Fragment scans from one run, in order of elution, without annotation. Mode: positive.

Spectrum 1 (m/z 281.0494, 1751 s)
ABUNDANT (20-100%): m/z 263.217
LESS ABUNDANT (5-20%): m/z 179.181, 207.069, 221.176, 235.291, 245.284
LOW ABUNDANCE (0-5%): m/z 165.118, 193.093, 223.202, 236.105, 237.203, 253.174, 262.150

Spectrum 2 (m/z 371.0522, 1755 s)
ABUNDANT (20-100%): m/z 328.989, 355.089
LESS ABUNDANT (5-20%): m/z 241.092, 259.147, 353.171
LOW ABUNDANCE (0-5%): m/z 129.002, 147.007, 194.991, 311.155

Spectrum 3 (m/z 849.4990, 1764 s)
ABUNDANT (20-100%): m/z 385.332, 775.609, 831.542
LESS ABUNDANT (5-20%): m/z 293.276, 311.268, 383.287, 387.334, 465.298, 552.328, 621.622, 664.730, 695.616, 757.551
LOW ABUNDANCE (0-5%): m/z 467.316, 521.341, 603.596, 789.886, 832.838

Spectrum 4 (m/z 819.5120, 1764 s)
ABUNDANT (20-100%): m/z 184.072, 337.271
LESS ABUNDANT (5-20%): m/z 185.076, 293.228, 311.235, 385.273, 634.584, 647.501, 819.503
LOW ABUNDANCE (0-5%): m/z 121.101, 129.055, 348.157, 403.284, 483.246, 573.444, 580.766, 635.465, 665.507

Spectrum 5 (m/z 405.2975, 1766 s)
ABUNDANT (20-100%): m/z 85.073, 99.113, 113.134, 127.070, 141.077, 148.969, 247.041, 261.082, 265.164, 275.060, 289.114, 387.324
LESS ABUNDANT (5-20%): m/z 279.123, 293.248, 307.137, 360.198, 369.159, 388.329

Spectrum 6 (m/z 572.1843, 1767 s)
ABUNDANT (20-100%): m/z 387.455, 491.362, 509.410, 523.159, 527.452, 554.558, 555.545
LESS ABUNDANT (5-20%): m/z 313.320, 325.383, 373.221, 409.504, 473.396, 512.429, 514.380, 521.311, 553.836, 560.705, 563.751

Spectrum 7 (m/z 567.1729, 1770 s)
ABUNDANT (20-100%): m/z 184.149, 507.272, 521.896, 548.554, 549.542
LESS ABUNDANT (5-20%): m/z 253.207, 327.260, 407.254, 437.393, 469.338, 481.499, 484.984, 491.438, 503.842, 504.560, 509.332, 522.960, 550.597

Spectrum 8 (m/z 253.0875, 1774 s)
ABUNDANT (20-100%): m/z 194.996, 210.956, 235.116
LESS ABUNDANT (5-20%): m/z 168.947, 177.003, 179.172, 193.044, 197.052, 207.181, 217.169
LOW ABUNDANCE (0-5%): m/z 113.154, 133.142, 151.038, 155.141, 175.113, 195.981, 225.124, 234.092

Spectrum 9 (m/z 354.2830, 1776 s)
ABUNDANT (20-100%): m/z 103.050, 175.060, 337.253
LESS ABUNDANT (5-20%): m/z 267.039, 336.416

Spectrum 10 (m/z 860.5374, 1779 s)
ABUNDANT (20-100%): m/z 184.072, 207.997, 675.521, 773.504
LESS ABUNDANT (5-20%): m/z 120.965, 653.541, 677.473
LOW ABUNDANCE (0-5%): m/z 98.091, 102.020, 104.106, 166.850, 185.077, 186.077, 337.961, 383.754, 464.509, 591.640, 636.163

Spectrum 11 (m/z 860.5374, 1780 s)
ABUNDANT (20-100%): m/z 675.580, 773.695, 842.583
LESS ABUNDANT (5-20%): m/z 207.987, 653.734, 762.761, 772.756, 801.393, 824.667, 843.568
LOW ABUNDANCE (0-5%): m/z 184.095, 657.823, 719.755, 744.151, 802.471, 806.791, 810.593, 828.602

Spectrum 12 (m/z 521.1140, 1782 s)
ABUNDANT (20-100%): m/z 222.999, 281.067, 297.010, 298.962, 475.406, 502.399, 503.328
LESS ABUNDANT (5-20%): m/z 207.007, 281.982, 282.987, 366.439, 367.397, 461.476, 463.390, 476.402, 477.460, 504.514, 505.170

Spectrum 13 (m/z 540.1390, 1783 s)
ABUNDANT (20-100%): m/z 477.440, 495.471, 507.184, 522.631, 523.277
LESS ABUNDANT (5-20%): m/z 283.046, 459.547, 478.275, 479.507, 494.778, 521.583
LOW ABUNDANCE (0-5%): m/z 267.328, 327.276, 407.276, 422.136, 424.470, 442.405, 524.130

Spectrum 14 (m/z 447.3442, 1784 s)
ABUNDANT (20-100%): m/z 141.038, 289.109, 307.172, 429.390, 431.008
LESS ABUNDANT (5-20%): m/z 99.120, 148.986, 387.226, 389.292, 391.223
LOW ABUNDANCE (0-5%): m/z 335.286, 343.078, 370.344, 384.277

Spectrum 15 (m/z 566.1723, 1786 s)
ABUNDANT (20-100%): m/z 372.075, 521.083, 547.782, 548.535
LESS ABUNDANT (5-20%): m/z 184.022, 223.049, 281.078, 297.064, 299.055, 371.114, 468.464, 478.028, 503.253, 521.697
LOW ABUNDANCE (0-5%): m/z 392.396, 425.498, 508.328, 549.579

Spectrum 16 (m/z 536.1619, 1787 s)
ABUNDANT (20-100%): m/z 149.044, 281.050, 299.060, 415.034
LESS ABUNDANT (5-20%): m/z 167.054, 221.083, 223.062, 341.016, 344.974, 359.026, 503.104
LOW ABUNDANCE (0-5%): m/z 239.093, 326.964

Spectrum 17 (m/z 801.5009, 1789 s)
ABUNDANT (20-100%): m/z 184.072, 337.272, 801.499
LESS ABUNDANT (5-20%): m/z 95.085, 155.010, 185.075, 293.226, 311.235, 385.273, 573.463, 727.470
LOW ABUNDANCE (0-5%): m/z 109.101, 121.101, 123.116, 199.147, 269.225, 339.287, 647.500

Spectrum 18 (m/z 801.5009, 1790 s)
ABUNDANT (20-100%): m/z 337.225, 783.633
LESS ABUNDANT (5-20%): m/z 311.323, 339.191, 385.287, 465.321, 555.509, 573.455, 616.664, 647.599, 660.546, 703.690, 709.639, 727.486, 743.737, 784.633
LOW ABUNDANCE (0-5%): m/z 184.054, 293.282

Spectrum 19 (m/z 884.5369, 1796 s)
ABUNDANT (20-100%): m/z 184.072, 227.199, 797.501
LESS ABUNDANT (5-20%): m/z 305.978, 465.237, 513.231
LOW ABUNDANCE (0-5%): m/z 96.031, 110.907, 224.197, 249.168, 307.838, 322.777, 325.146, 367.302, 445.822, 528.496, 805.577, 825.298

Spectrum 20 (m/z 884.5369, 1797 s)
ABUNDANT (20-100%): m/z 699.664, 797.528, 866.621
LESS ABUNDANT (5-20%): m/z 227.160, 624.528, 848.485
LOW ABUNDANCE (0-5%): m/z 513.304, 681.643, 786.788, 796.377, 826.668, 867.624

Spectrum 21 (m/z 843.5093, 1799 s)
ABUNDANT (20-100%): m/z 457.325, 458.289, 459.290, 505.272, 506.275, 507.331, 658.634, 671.653, 825.647
LESS ABUNDANT (5-20%): m/z 184.082, 361.352, 385.309, 483.436, 656.629, 657.733, 702.606, 785.618, 807.682

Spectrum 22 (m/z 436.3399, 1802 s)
ABUNDANT (20-100%): m/z 98.984, 100.112, 149.022
LESS ABUNDANT (5-20%): m/z 167.033, 184.072, 436.341
LOW ABUNDANCE (0-5%): m/z 123.079, 131.036, 155.008, 160.037, 173.822, 251.045, 360.060, 377.679, 418.283

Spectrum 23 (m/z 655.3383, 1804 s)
ABUNDANT (20-100%): m/z 447.208, 448.207, 449.177
LESS ABUNDANT (5-20%): m/z 353.228, 355.235, 391.123, 392.090, 393.105, 599.226
LOW ABUNDANCE (0-5%): m/z 354.195, 371.319, 403.295, 418.229, 625.405, 637.729

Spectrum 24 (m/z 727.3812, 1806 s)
ABUNDANT (20-100%): m/z 629.624, 654.416, 669.460
LESS ABUNDANT (5-20%): m/z 607.714, 653.554, 667.637, 668.674, 709.579
LOW ABUNDANCE (0-5%): m/z 586.648, 664.632, 682.532

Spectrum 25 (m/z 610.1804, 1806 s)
ABUNDANT (20-100%): m/z 149.044, 221.083, 239.093, 281.050, 285.008, 299.060, 355.068, 400.983
LESS ABUNDANT (5-20%): m/z 167.054, 225.042, 266.997, 268.977, 344.975, 415.035, 418.994
LOW ABUNDANCE (0-5%): m/z 184.072, 326.966, 339.038

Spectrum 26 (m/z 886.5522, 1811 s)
ABUNDANT (20-100%): m/z 485.214, 509.178, 626.523, 701.644, 799.657, 812.556, 868.635
LESS ABUNDANT (5-20%): m/z 625.795, 665.539, 683.665, 799.002, 826.605, 827.662, 828.614, 850.539, 854.759, 869.603
LOW ABUNDANCE (0-5%): m/z 843.427

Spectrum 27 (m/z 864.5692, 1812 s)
ABUNDANT (20-100%): m/z 96.053, 184.072, 195.035, 207.997, 337.272, 385.272, 461.201, 462.205, 479.212, 480.215, 509.201, 510.204, 527.212, 528.215
LESS ABUNDANT (5-20%): m/z 116.968, 120.966, 124.936, 176.991

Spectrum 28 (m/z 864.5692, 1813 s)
ABUNDANT (20-100%): m/z 337.233, 385.236, 461.187, 509.198, 510.194
LESS ABUNDANT (5-20%): m/z 462.189, 679.569, 777.521, 783.484, 801.521, 819.588, 846.560
LOW ABUNDANCE (0-5%): m/z 338.151, 361.269, 511.178, 528.256, 670.358, 805.555

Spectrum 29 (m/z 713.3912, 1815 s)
ABUNDANT (20-100%): m/z 615.528, 650.563, 655.470, 695.456
LESS ABUNDANT (5-20%): m/z 195.128, 341.397, 496.515, 525.445, 561.522, 565.655, 572.531, 611.188, 626.483, 637.482, 653.494, 654.533, 668.742, 696.528

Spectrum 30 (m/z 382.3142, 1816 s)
ABUNDANT (20-100%): m/z 103.059, 175.068, 337.226, 364.314
LESS ABUNDANT (5-20%): m/z 323.384, 365.347
LOW ABUNDANCE (0-5%): m/z 175.860, 283.222, 338.363, 340.315, 346.364, 350.400, 361.261

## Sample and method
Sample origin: Mus musculus
Instrument: LTQ Orbitrap Velos Pro
Sample: time: 7 days; material: lung; method: lipidomics LC-MS/MS positive mode, LTQ Orbitrap Velos Pro
Dataset: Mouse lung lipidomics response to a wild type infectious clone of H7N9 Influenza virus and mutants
